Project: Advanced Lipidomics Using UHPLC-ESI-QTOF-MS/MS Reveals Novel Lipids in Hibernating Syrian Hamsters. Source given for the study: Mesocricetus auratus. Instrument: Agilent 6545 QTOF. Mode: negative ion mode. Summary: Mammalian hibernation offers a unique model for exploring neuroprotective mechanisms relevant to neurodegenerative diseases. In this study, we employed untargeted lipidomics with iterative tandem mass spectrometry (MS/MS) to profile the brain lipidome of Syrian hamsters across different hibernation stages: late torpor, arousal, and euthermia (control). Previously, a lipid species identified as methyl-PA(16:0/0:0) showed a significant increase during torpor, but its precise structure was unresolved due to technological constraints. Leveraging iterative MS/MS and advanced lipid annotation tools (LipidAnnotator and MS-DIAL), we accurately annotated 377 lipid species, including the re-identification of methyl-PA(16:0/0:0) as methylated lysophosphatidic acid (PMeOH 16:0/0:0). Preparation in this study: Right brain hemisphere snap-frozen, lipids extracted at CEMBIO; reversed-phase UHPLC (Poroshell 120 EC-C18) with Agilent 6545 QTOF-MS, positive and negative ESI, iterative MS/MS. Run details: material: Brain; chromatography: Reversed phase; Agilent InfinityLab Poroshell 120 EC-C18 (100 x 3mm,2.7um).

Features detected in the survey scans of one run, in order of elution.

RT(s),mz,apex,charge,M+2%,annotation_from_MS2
150,452.2774,5.6e3,1,-,LPE 16:0; C21H44NO7P [M-H]-
151,437.2671,7.0e3,1,-,C21H42O7P-
151,361.2593,4.3e3,-,-,
152,449.2669,1.7e4,1,-,C22H42O7P-
154,303.2326,5.1e4,1,2,
157,241.2171,9.2e4,1,2,
157,554.3459,2.8e4,1,6,
158,443.3007,7.4e3,1,6,
160,279.2325,5.5e4,1,-,
160,361.2594,1.9e4,1,-,
160,59.0139,1.1e4,-,-,
160,227.2009,5.4e3,1,-,
160,463.2823,5.4e3,1,-,C23H44O7P-
161,478.2935,3.5e4,1,4,C23H46NO7P [M-H]-
161,299.2585,1.6e4,1,-,C18H35O3-
161,452.2778,1.4e4,1,4,LPE 16:0; C21H44NO7P [M-H]-
161,447.3111,1.4e4,1,-,
161,560.2967,4.2e3,1,-,
166,580.3604,8.7e3,1,7,
166,398.2654,4.5e3,-,-,
167,580.3252,1.2e4,1,6,
168,594.3410,1.3e4,1,7,
168,469.3164,5.6e3,1,-,
168,370.2962,5.4e3,1,-,
170,267.2332,2.0e5,1,2,
171,599.3194,7.6e3,1,8,LPI 18:0; C27H53O12P [M-H]-
172,478.2933,1.5e4,1,-,
174,524.2994,7.8e3,1,-,C24H47NO9P-
179,305.2480,4.6e3,1,-,
179,548.3357,3.8e3,1,-,
183,368.3160,3.8e3,-,-,C22H42NO3-
184,255.2350,2.6e6,1,2,
184,337.2356,2.2e4,1,-,
184,511.4730,1.3e4,1,-,
184,419.2390,4.7e3,1,-,
184,353.2154,3.8e3,1,47,
191,358.2955,1.7e4,1,7,
191,59.0138,4.8e3,-,-,
193,451.2826,2.3e4,1,6,
196,281.2510,2.9e6,1,-,
196,363.2513,2.6e4,1,3,C20H36NaO4-
196,563.5041,1.7e4,1,8,C36H67O4-
196,341.2690,7.1e3,1,-,C20H37O4-
196,379.2312,5.6e3,1,57,
196,445.2543,5.6e3,1,-,
196,585.4854,4.1e3,1,-,C36H66NaO4-
199,431.3161,1.1e4,1,-,
199,331.2637,6.1e3,1,-,
200,465.3019,6.9e3,-,-,
201,384.3115,3.1e4,1,6,C22H42NO4-
202,457.3164,4.4e3,1,-,
204,389.2916,3.0e5,1,3,
204,59.0139,5.7e4,-,-,
204,349.2754,6.7e3,-,-,
204,365.2464,4.7e3,-,-,
207,582.3770,1.2e4,1,6,
208,471.3329,4.2e4,1,-,C26H47O7-
208,506.3247,2.2e4,1,6,
208,517.3355,5.5e3,1,-,
212,389.2920,1.3e6,1,3,
212,59.0143,3.7e5,1,-,
212,269.2484,1.1e5,1,2,
212,480.3096,4.7e4,1,4,
212,349.2754,2.6e4,1,3,
212,365.2463,1.3e4,1,36,
212,375.2724,6.9e3,1,58,
212,599.5248,5.9e3,1,-,
212,277.1838,5.5e3,1,-,
212,291.1991,5.3e3,1,-,
212,397.2740,5.2e3,-,-,
212,339.1991,4.7e3,-,-,
212,305.2148,4.4e3,1,-,
212,562.3122,4.3e3,1,-,
212,423.2704,3.9e3,1,-,
215,475.3417,4.3e3,1,-,
216,307.2638,2.4e4,1,3,
219,491.3371,6.3e3,1,-,
219,506.3244,5.3e3,-,-,
222,415.3066,2.9e4,1,-,
222,295.2637,2.3e4,1,-,
223,242.1757,8.0e3,1,-,
224,493.3524,3.8e3,1,-,
226,940.0003,1.0e4,-,-,
229,403.3063,1.2e4,1,-,
229,475.3420,6.6e3,1,-,
233,464.3141,6.5e3,-,-,
235,242.1756,1.0e4,1,-,
235,157.1228,4.4e3,-,-,
236,403.3063,4.5e4,1,4,
236,59.0139,1.3e4,-,-,
237,627.5562,6.0e3,1,-,
238,283.2666,2.8e6,1,3,
238,365.2671,2.9e4,1,2,
238,567.5354,1.3e4,1,-,
238,447.2699,8.1e3,1,-,
238,381.2471,5.3e3,1,51,
238,589.5170,4.6e3,1,-,C36H70NaO4-
238,691.5535,4.3e3,1,20,
238,529.2724,4.0e3,-,-,
240,493.3527,9.9e3,1,-,C29H49O6-
240,433.3318,7.2e3,1,-,C27H45O4-
240,495.3680,6.5e3,1,7,C29H51O6-
240,717.6032,4.3e3,1,-,
241,387.3234,9.5e3,1,-,
241,587.3794,4.4e3,1,-,
241,611.5742,3.9e3,-,-,
242,386.3269,5.6e3,-,-,
244,413.3057,8.0e3,1,-,
246,309.2804,7.1e5,1,2,
246,83.0250,3.8e3,-,-,
250,399.3113,1.5e4,1,-,C23H43O5-
252,417.3231,1.1e6,1,3,
252,59.0140,1.1e5,-,-,
252,393.2774,2.4e4,1,31,
252,377.3067,1.4e4,1,-,C24H41O3-
252,641.5719,8.9e3,1,11,
252,613.5406,5.3e3,1,9,
256,475.3424,3.9e4,1,-,
256,493.3529,1.5e4,1,-,
256,297.2789,3.8e3,-,-,
257,443.3368,7.3e3,1,-,
258,377.3067,2.4e4,1,3,C24H41O3-
258,335.2950,7.9e3,1,-,
259,417.3252,2.7e6,1,6,
259,59.0143,7.2e5,1,-,
259,393.2778,6.6e4,1,29,
259,403.3042,1.5e4,1,40,
259,122.9690,1.5e4,-,-,
259,325.1835,1.0e4,1,5,
259,425.3055,9.8e3,1,-,
259,311.1681,9.4e3,1,-,
259,723.5954,8.9e3,1,-,
259,141.0165,8.2e3,-,-,
259,339.1991,7.4e3,1,7,
259,423.3096,7.0e3,-,-,
259,441.2640,6.8e3,1,17,
259,613.5409,5.1e3,1,-,
259,451.3019,4.6e3,1,8,
259,424.3106,4.1e3,-,-,
261,277.1839,1.1e4,-,-,
261,291.1993,9.4e3,1,-,C15H31O3S-
261,305.2149,7.5e3,1,8,
261,431.3166,7.5e3,1,-,
262,477.3580,5.6e3,1,-,
264,297.2793,3.0e4,1,-,
264,443.3372,2.3e4,1,-,
264,495.3678,6.1e3,1,-,
264,401.3375,4.9e3,1,-,
266,511.3401,1.6e4,1,-,
266,467.3029,1.5e4,1,-,
266,100.9334,1.2e4,-,-,
266,465.3068,7.5e3,1,-,
266,510.3420,7.4e3,-,-,
266,409.2769,5.5e3,1,11,
267,459.3261,7.0e3,1,-,
269,323.2950,6.9e3,1,-,
270,310.2744,6.1e3,-,-,
275,477.3578,7.8e3,1,-,C29H49O5-
280,431.3372,1.4e4,1,-,
287,703.4899,4.9e3,1,18,
288,311.2956,8.0e4,1,2,
288,401.3266,7.2e3,1,-,
292,337.3113,1.2e5,1,3,
296,445.3531,2.2e4,1,-,
296,834.5859,9.8e3,1,11,
300,920.6122,4.1e3,1,21,
301,654.5306,5.3e3,1,9,
301,477.3582,3.8e3,1,-,
302,1063.0266,8.1e3,2,-,
302,638.5357,6.0e3,1,12,C38H72NO6-
302,657.5053,4.9e3,1,10,
302,1074.0169,4.6e3,2,-,
303,363.3261,7.1e3,1,-,
305,445.3541,2.0e5,1,4,
305,59.0139,2.3e4,-,-,
305,421.3075,4.9e3,1,44,
309,471.3685,7.6e3,1,-,
310,98.9715,1.9e4,-,-,
310,834.5856,1.3e4,1,10,
310,850.5809,1.2e4,1,13,
313,112.9857,4.0e3,-,-,
316,325.3106,1.1e4,1,-,
319,351.3264,1.8e4,1,5,
325,928.4695,4.1e3,2,-,
331,917.4792,1.1e4,2,-,
331,61.9886,4.9e3,-,-,
334,778.5140,5.9e3,1,16,
345,804.5290,6.1e3,1,19,
348,339.3262,2.6e4,1,3,
348,83.0250,5.1e3,-,-,
352,365.3419,2.3e4,1,4,
360,857.5178,7.9e3,1,15,
368,473.3844,1.6e4,1,5,
371,1544.8669,7.7e3,1,43,
381,822.5407,4.0e4,1,14,
387,353.3422,7.3e3,1,-,
389,733.4809,1.1e4,1,11,
394,659.4650,1.4e4,1,9,C36H68O8P-
396,806.5464,1.3e5,1,13,
403,709.4804,1.4e4,1,11,C40H70O8P-
413,940.0002,1.1e4,-,-,
413,685.4803,6.1e3,1,10,
417,835.5331,9.3e3,1,14,PI 34:1; C43H81O13P [M-H]-
424,808.5607,1.7e4,1,13,
426,568.4945,7.0e3,1,7,
431,367.3574,1.8e4,1,5,
432,761.5807,1.1e4,1,12,
435,885.5506,1.2e5,1,13,
435,596.4711,9.2e3,1,12,
435,579.3932,4.3e3,-,-,
436,747.5182,6.4e4,1,10,PG 34:1; C40H77O10P [M-H]-
436,479.3226,1.8e4,-,-,
436,152.9917,8.3e3,-,-,
436,277.1838,8.0e3,1,6,
436,325.1838,7.2e3,1,8,
436,85.0075,6.9e3,-,-,
436,311.1681,6.6e3,1,-,
436,465.3068,6.5e3,1,-,
436,291.1992,6.1e3,1,-,
436,339.1992,5.6e3,1,7,
436,764.5444,5.3e3,1,14,PC 30:0; C38H76NO8P [M+CH3COO]-
436,305.2146,5.1e3,1,-,
436,151.9954,4.6e3,-,-,
436,453.3517,4.3e3,1,-,
437,122.9690,3.1e4,-,-,
437,118.9239,1.5e4,-,-,
437,820.5597,5.3e3,-,-,
439,834.5291,4.0e4,1,15,C46H78NO10P [M-H]-
439,856.5103,1.1e4,1,14,C46H76NNaO10P-
439,480.3246,6.2e3,-,-,
439,938.5136,5.7e3,1,19,
442,760.5126,1.1e4,1,-,C40H76NO10P [M-H]-
442,782.4943,3.8e3,1,13,
444,594.5102,3.6e4,1,9,C36H68NO5-
451,787.5953,4.4e3,1,12,C43H84N2O8P-
452,790.5598,2.2e4,1,12,
452,872.5630,4.9e3,1,17,
456,786.5284,6.8e3,1,14,PS 36:2; C42H78NO10P [M-H]-
456,784.5489,4.4e3,1,-,
458,762.5076,2.3e4,1,13,C43H74NO8P [M-H]-
463,850.5719,2.3e4,1,16,
465,840.5747,4.3e3,1,21,
466,661.4809,1.0e4,1,9,
468,876.5869,1.5e4,1,16,
473,761.5123,1.3e4,1,-,
475,381.3732,3.8e3,-,-,
477,816.5748,5.4e3,1,17,PC 34:2; C42H80NO8P [M+CH3COO]-
478,738.5072,8.3e3,1,14,PE 36:4; C41H74NO8P [M-H]-
479,687.4981,2.7e5,1,8,C38H72O8P-
479,769.4992,8.5e3,1,16,
480,795.5277,5.7e3,1,15,
484,834.5766,2.5e4,1,15,
484,876.5863,4.3e3,1,22,
487,902.6024,6.0e3,1,21,
489,860.5919,1.2e4,1,16,
491,713.5122,2.1e4,1,12,C40H75O8P [M-H]-
492,821.5445,6.5e3,1,19,
494,737.5119,1.5e4,1,13,
496,119.0358,5.0e3,-,-,
500,701.5125,4.4e4,1,8,
500,852.5867,6.7e3,1,21,
506,473.4000,6.7e4,1,5,
511,886.6076,1.2e4,1,19,
511,746.5119,6.2e3,1,15,
514,727.5275,4.3e3,1,13,
517,863.5644,8.8e3,1,19,
519,890.6017,4.1e3,1,23,
520,940.0000,1.1e4,1,-,
523,836.5923,1.2e4,1,17,
525,742.5840,5.4e4,1,9,C42H80NO9-
525,805.5791,1.7e4,1,15,
525,856.5756,4.1e3,1,14,
526,778.5597,1.3e4,1,39,
526,802.6042,1.3e4,1,12,C42H81NO9 [M+CH3COO]-
526,828.5987,6.5e3,1,14,
526,884.6069,4.2e3,1,-,
529,862.6074,4.6e3,1,18,
535,85.0075,3.9e3,-,-,
536,596.5264,1.5e5,1,7,C34H67NO3 [M+CH3COO]-
536,599.5002,3.2e4,1,8,
536,572.4810,1.3e4,1,34,
536,536.5044,9.7e3,1,8,
537,650.4972,1.1e4,1,9,
538,622.5198,6.9e3,1,10,
540,953.6179,7.1e3,1,12,
540,871.6153,1.5e4,1,15,
541,789.6132,1.0e5,1,10,C41H83N2O6P [M+CH3COO]-
546,792.5771,1.6e5,1,10,
548,874.5793,2.8e4,1,12,
550,956.5817,7.9e3,1,17,
554,395.3890,4.4e3,1,-,
555,788.5443,1.3e4,1,-,
558,762.5647,3.9e3,1,38,
559,786.6098,2.9e4,1,12,C44H84NO10-
559,726.5883,6.1e3,1,14,
561,625.5164,2.0e4,1,8,
561,676.5127,1.6e4,1,9,C38H69F3NO5-
561,598.4966,1.3e4,1,35,
562,622.5429,5.6e5,1,8,C36H69NO3 [M+CH3COO]-
562,562.5203,2.7e4,1,9,C36H69NO3 [M-H]-
562,648.5356,8.3e3,1,10,
565,818.5930,2.2e5,1,11,
566,900.5946,3.4e4,1,13,
568,982.5966,9.5e3,1,17,
578,790.5395,4.8e4,1,13,
579,872.5411,7.1e3,1,22,
579,844.6057,6.4e3,-,-,PC 36:2; C44H84NO8P [M+CH3COO]-
580,878.6030,3.8e4,1,16,
582,904.6193,8.1e4,1,17,
584,716.5232,1.9e4,1,10,PE 34:1; C39H76NO8P [M-H]-
587,605.4779,5.3e3,1,9,
597,791.6272,3.9e3,1,13,C43H88N2O8P-
602,742.5387,1.1e4,1,-,
605,715.5280,2.7e4,-,-,C40H76O8P-
606,848.5411,5.4e3,1,18,
607,766.5391,3.1e4,1,12,C43H78NO8P [M-H]-
608,610.5410,1.0e4,1,9,C37H72NO5-
609,862.6076,1.8e4,1,17,
611,888.6253,1.8e5,1,18,
612,970.6254,4.6e3,1,24,
612,791.5996,3.8e3,1,18,
613,788.6250,7.6e3,1,15,C44H86NO10-
632,789.5719,5.3e3,1,18,
633,880.6186,2.3e4,1,16,
634,729.5433,4.6e3,1,14,PA 38:1; C41H79O8P [M-H]-
636,906.6337,9.4e3,1,18,
651,815.5883,6.4e3,1,14,
654,774.5434,9.2e3,1,13,C45H77NO7P-
655,118.9239,7.3e3,-,-,
657,892.6189,7.8e3,1,20,
663,804.6116,6.4e3,1,-,
664,864.6233,1.3e4,1,17,
665,700.5281,1.7e4,1,9,C39H76NO7P [M-H]-
666,890.6402,6.6e4,1,16,
667,940.0002,1.1e4,-,-,
672,770.6160,1.4e5,1,9,C44H85NO9 [M-H]-
672,806.5920,4.1e4,1,37,C44H85ClNO9-
672,830.6360,3.1e4,1,-,C44H85NO9 [M+CH3COO]-
672,884.6077,1.2e4,1,20,C46H85F3NO11-
672,912.6379,1.0e4,1,17,
672,857.6384,9.2e3,1,-,
672,930.5968,6.0e3,1,27,
672,902.5659,4.3e3,1,24,
672,816.6172,4.1e3,1,22,
672,855.6322,4.0e3,-,-,
672,994.6412,3.7e3,1,20,
672,833.6114,6.8e4,1,14,
672,836.6232,9.3e3,1,14,
672,852.6162,4.7e3,1,22,
675,859.6265,3.1e4,1,14,
675,832.6083,2.6e4,-,-,
675,882.6452,8.9e3,1,-,
675,910.6226,5.4e3,1,-,
675,862.6384,4.4e3,1,-,
675,796.6311,8.2e4,1,11,C46H86NO9-
675,938.6539,6.1e3,1,24,
676,726.5439,2.5e4,1,10,C41H77NO7P-
676,876.6232,6.0e3,1,64,
676,902.6384,5.5e3,1,23,
677,808.5471,5.1e3,1,15,
677,127.0545,3.8e3,-,-,
678,750.5437,1.6e4,1,13,
678,85.0074,8.4e3,-,-,
678,644.4614,3.8e3,1,102,
679,627.5342,2.3e5,1,7,
679,564.5364,1.3e5,1,7,
679,650.5522,3.1e4,1,8,
679,848.8070,9.0e3,1,17,C54H106NO5-
679,820.7759,7.7e3,1,20,
679,649.5556,6.6e3,-,-,
679,696.4866,5.0e3,1,18,
679,724.5180,4.8e3,1,-,
680,624.5602,2.2e6,1,11,C36H71NO3 [M+CH3COO]-
680,600.5133,1.4e5,1,32,
680,678.5294,8.5e4,1,7,
681,112.9859,6.1e3,-,-,
682,817.6441,2.8e4,1,13,C45H90N2O8P-
682,899.6468,6.6e3,1,19,
683,83.0250,5.2e3,-,-,
684,675.5198,6.1e3,1,14,
684,820.6081,8.9e4,1,11,PC 34:0; C42H84NO8P [M+CH3COO]-
684,902.6101,2.4e4,1,11,
684,984.6126,7.9e3,1,20,
685,894.6336,6.1e3,1,-,
686,796.6306,2.9e4,1,12,
686,856.6508,5.5e3,1,-,
686,832.6066,5.5e3,1,40,
687,859.6261,5.3e3,1,19,
688,822.6450,3.0e4,1,13,
688,882.6657,6.8e3,1,15,C50H92NO11-
688,858.6229,4.8e3,-,-,
688,896.6422,4.0e3,1,15,
689,814.6415,4.9e4,1,13,C44H85NO8 [M+CH3COO]-
689,754.6198,1.1e4,1,12,
689,817.6166,9.8e3,1,-,
689,790.5964,8.4e3,1,40,
691,928.6263,4.1e4,1,15,
691,794.5706,1.8e4,1,13,
691,840.6558,1.7e4,1,15,C48H90NO10-
691,988.6366,4.2e3,1,22,
